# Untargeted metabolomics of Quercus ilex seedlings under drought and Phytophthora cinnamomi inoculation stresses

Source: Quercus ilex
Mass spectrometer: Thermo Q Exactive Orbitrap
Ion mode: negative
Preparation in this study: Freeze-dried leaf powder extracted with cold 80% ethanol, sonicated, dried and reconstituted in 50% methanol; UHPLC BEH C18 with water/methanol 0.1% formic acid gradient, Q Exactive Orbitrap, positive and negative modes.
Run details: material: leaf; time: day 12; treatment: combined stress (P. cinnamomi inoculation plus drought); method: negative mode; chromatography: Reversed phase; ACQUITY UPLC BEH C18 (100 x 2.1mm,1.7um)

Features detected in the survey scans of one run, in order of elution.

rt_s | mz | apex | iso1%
489 | 615.2079 | 9.9e5 | 34
490 | 101.9337 | 3.0e6 | -
491 | 669.3856 | 9.4e5 | 48
491 | 251.1287 | 3.3e6 | 18
492 | 216.9283 | 1.0e6 | -
492 | 553.3590 | 1.6e6 | -
492 | 895.1702 | 1.5e6 | -
492 | 849.1647 | 7.7e5 | 47
494 | 99.9256 | 8.7e5 | -
494 | 89.0243 | 1.4e6 | -
495 | 405.2855 | 3.2e6 | 22
495 | 112.9813 | 2.6e6 | -
495 | 78.9590 | 2.1e6 | -
496 | 711.3956 | 8.3e5 | 47
496 | 601.3228 | 8.5e5 | 30
496 | 599.3073 | 7.5e5 | 36
496 | 78.9590 | 2.1e6 | -
497 | 407.3013 | 8.5e5 | -
498 | 399.2361 | 1.8e6 | 23
498 | 553.3591 | 1.4e6 | -
499 | 78.9590 | 2.1e6 | -
499 | 229.1443 | 2.9e6 | 11
500 | 397.2204 | 3.7e6 | 23
500 | 761.3727 | 2.3e6 | 49
500 | 366.2645 | 2.3e6 | 21
500 | 427.2099 | 8.2e5 | 24
500 | 693.3850 | 5.6e6 | 39
500 | 465.2080 | 1.1e6 | 29
500 | 579.3021 | 7.7e5 | 32
501 | 763.3883 | 5.9e6 | 40
501 | 747.3722 | 7.7e5 | 34
501 | 207.1389 | 8.8e5 | -
501 | 395.2047 | 8.2e5 | 21
501 | 327.2174 | 5.4e6 | 19
501 | 355.2487 | 2.6e6 | 24
501 | 781.3470 | 1.3e6 | 45
502 | 239.1288 | 5.6e6 | 15
502 | 78.9590 | 2.1e6 | -
502 | 261.1106 | 1.1e6 | 17
502 | 473.2730 | 8.4e5 | 28
503 | 305.1756 | 1.2e6 | 20
503 | 839.1827 | 1.1e6 | 48
504 | 112.9818 | 2.9e6 | -
504 | 114.9339 | 1.3e6 | -
504 | 280.8981 | 8.9e5 | -
504 | 89.0243 | 1.4e6 | -
504 | 483.2446 | 1.2e6 | 22
505 | 317.1426 | 9.2e5 | 24
505 | 78.9590 | 2.3e6 | -
505 | 91.0036 | 4.2e6 | -
505 | 239.0772 | 7.9e5 | -
506 | 405.2855 | 3.5e6 | 25
506 | 102.9567 | 1.2e6 | -
506 | 307.1913 | 6.7e6 | 18
506 | 375.1783 | 9.9e5 | 25
507 | 227.1652 | 5.5e6 | 13
507 | 553.3591 | 1.2e6 | 31
507 | 113.0250 | 9.5e5 | -
507 | 295.1523 | 8.7e5 | 20
507 | 239.1288 | 1.8e6 | 16
508 | 112.9822 | 2.6e6 | -
508 | 599.3073 | 1.1e6 | 33
508 | 445.2442 | 1.9e6 | 27
509 | 91.0036 | 4.0e6 | -
509 | 309.2069 | 1.1e6 | -
509 | 577.2862 | 2.8e6 | 31
510 | 287.2226 | 4.0e6 | 19
510 | 115.9205 | 4.8e6 | -
510 | 603.2443 | 1.0e6 | 33
510 | 557.2388 | 7.7e5 | 33
511 | 78.9590 | 2.1e6 | -
511 | 327.2174 | 4.2e6 | 19
511 | 112.9817 | 2.9e6 | -
511 | 389.2907 | 1.8e6 | 22
512 | 307.1913 | 3.4e6 | 22
513 | 551.3433 | 3.2e6 | 27
513 | 619.3308 | 9.1e5 | 32
513 | 839.1827 | 8.7e5 | 49
514 | 113.9887 | 8.9e6 | -
514 | 112.9815 | 3.1e6 | -
514 | 78.9590 | 2.2e6 | -
515 | 363.2750 | 8.3e5 | 22
515 | 937.1808 | 2.2e6 | 49
515 | 425.2520 | 2.0e6 | 21
515 | 89.0243 | 1.4e6 | -
515 | 891.1754 | 1.4e6 | 49
516 | 255.1059 | 1.2e6 | 14
516 | 955.1391 | 8.2e5 | 63
516 | 293.1758 | 6.5e6 | 18
517 | 577.2863 | 1.1e6 | -
517 | 361.1631 | 8.7e5 | 22
517 | 91.0037 | 3.1e6 | -
518 | 387.2751 | 1.0e6 | 21
518 | 311.1863 | 2.6e6 | 20
518 | 131.9442 | 1.8e6 | -
519 | 695.4015 | 1.2e6 | 37
520 | 117.9286 | 2.8e6 | -
520 | 102.9567 | 1.3e6 | -
521 | 357.2644 | 7.8e6 | 22
521 | 425.2520 | 1.2e6 | 26
521 | 535.2756 | 9.4e5 | 29
521 | 89.0243 | 1.2e6 | -
521 | 112.9816 | 2.7e6 | -
521 | 78.9590 | 2.2e6 | -
521 | 265.1442 | 1.6e6 | 19
521 | 827.4433 | 8.7e5 | 50
521 | 513.2698 | 7.7e5 | 29
522 | 98.9391 | 1.0e6 | -
523 | 112.9816 | 3.0e6 | -
523 | 99.9257 | 1.1e6 | -
523 | 91.0036 | 3.7e6 | -
523 | 380.2804 | 8.4e5 | -
524 | 266.9188 | 2.2e6 | -
524 | 311.2226 | 8.5e5 | 22
524 | 937.1811 | 2.4e6 | 51
524 | 549.3277 | 2.1e6 | 36
525 | 215.0097 | 5.4e6 | -
525 | 891.1756 | 8.3e5 | 44
525 | 91.0036 | 5.0e6 | -
525 | 577.2864 | 3.8e6 | 30
525 | 162.0196 | 8.2e5 | -
525 | 845.1696 | 8.3e5 | 34
526 | 359.2801 | 1.3e6 | 24
526 | 327.2175 | 1.7e6 | 20
527 | 89.0244 | 1.4e6 | -
527 | 243.1600 | 1.1e6 | 15
527 | 113.0242 | 1.1e6 | -
527 | 112.9816 | 3.0e6 | -
527 | 254.9263 | 3.0e6 | -
527 | 194.0821 | 1.8e6 | 13
528 | 827.4434 | 1.0e6 | 49
528 | 575.2706 | 1.1e6 | 29
529 | 248.9093 | 1.1e6 | -
530 | 389.2907 | 6.3e6 | 21
530 | 232.9443 | 3.2e6 | -
530 | 248.0798 | 1.1e6 | -
531 | 456.2190 | 7.5e6 | 20
531 | 144.9233 | 4.0e6 | -
531 | 313.2383 | 3.2e6 | 19
531 | 695.4010 | 1.3e6 | 41
531 | 474.1775 | 9.0e5 | 24
531 | 391.3065 | 4.4e6 | 23
531 | 335.2226 | 1.4e6 | 22
531 | 390.9011 | 9.3e5 | -
532 | 309.2070 | 2.8e6 | 20
532 | 212.9107 | 2.0e6 | -
532 | 827.4432 | 1.1e6 | 47
532 | 128.9496 | 9.5e5 | -
533 | 101.9337 | 3.7e6 | 7
533 | 99.9257 | 1.0e6 | -
533 | 514.8927 | 9.1e5 | -
533 | 316.8966 | 8.5e5 | -
533 | 115.9205 | 5.5e6 | 12
533 | 131.9442 | 1.9e6 | -
534 | 91.0038 | 2.9e6 | -
534 | 445.2443 | 7.6e5 | 23
534 | 110.9757 | 5.6e6 | -
534 | 300.9316 | 8.0e5 | -
534 | 91.0036 | 4.5e6 | -
534 | 490.3385 | 1.2e6 | 22
534 | 226.9274 | 1.1e6 | -
535 | 839.4434 | 2.9e6 | 48
535 | 446.9057 | 1.3e6 | -
535 | 184.9158 | 1.1e6 | -
535 | 907.4310 | 9.1e5 | 44
535 | 325.1840 | 1.2e6 | -
536 | 102.9319 | 1.0e6 | -
536 | 78.9590 | 2.1e6 | -
536 | 322.9135 | 2.0e6 | -
536 | 395.2435 | 1.0e6 | 23
536 | 317.1425 | 2.3e6 | 18
537 | 335.2226 | 7.5e6 | 23
537 | 403.2099 | 1.3e6 | 25
537 | 91.0036 | 3.9e6 | -
537 | 389.2907 | 7.6e6 | 23
538 | 909.4466 | 8.5e6 | 48
538 | 457.2782 | 1.5e6 | 25
538 | 893.4305 | 1.4e6 | 51
538 | 927.4052 | 1.2e6 | 67
538 | 558.3255 | 7.8e5 | 25
538 | 93.4986 | 7.7e5 | -
538 | 166.9936 | 6.0e6 | 4
538 | 154.9735 | 3.7e6 | -
538 | 977.4340 | 1.6e6 | 52
538 | 452.9226 | 1.9e6 | -
538 | 331.2488 | 1.6e6 | 16
539 | 91.0036 | 3.8e6 | -
539 | 269.1217 | 1.6e6 | 17
539 | 412.9661 | 1.4e6 | 11
540 | 267.1601 | 1.8e6 | 16
540 | 532.2769 | 9.4e5 | -
540 | 91.0036 | 3.9e6 | 3
540 | 466.2263 | 1.6e6 | -
540 | 89.0243 | 1.5e6 | -
540 | 533.3479 | 8.6e5 | 37
541 | 446.2675 | 8.3e6 | 22
541 | 384.2673 | 4.8e6 | 24
541 | 535.2758 | 1.0e6 | 34
541 | 743.5941 | 3.7e6 | 50
541 | 480.2421 | 2.0e6 | 32
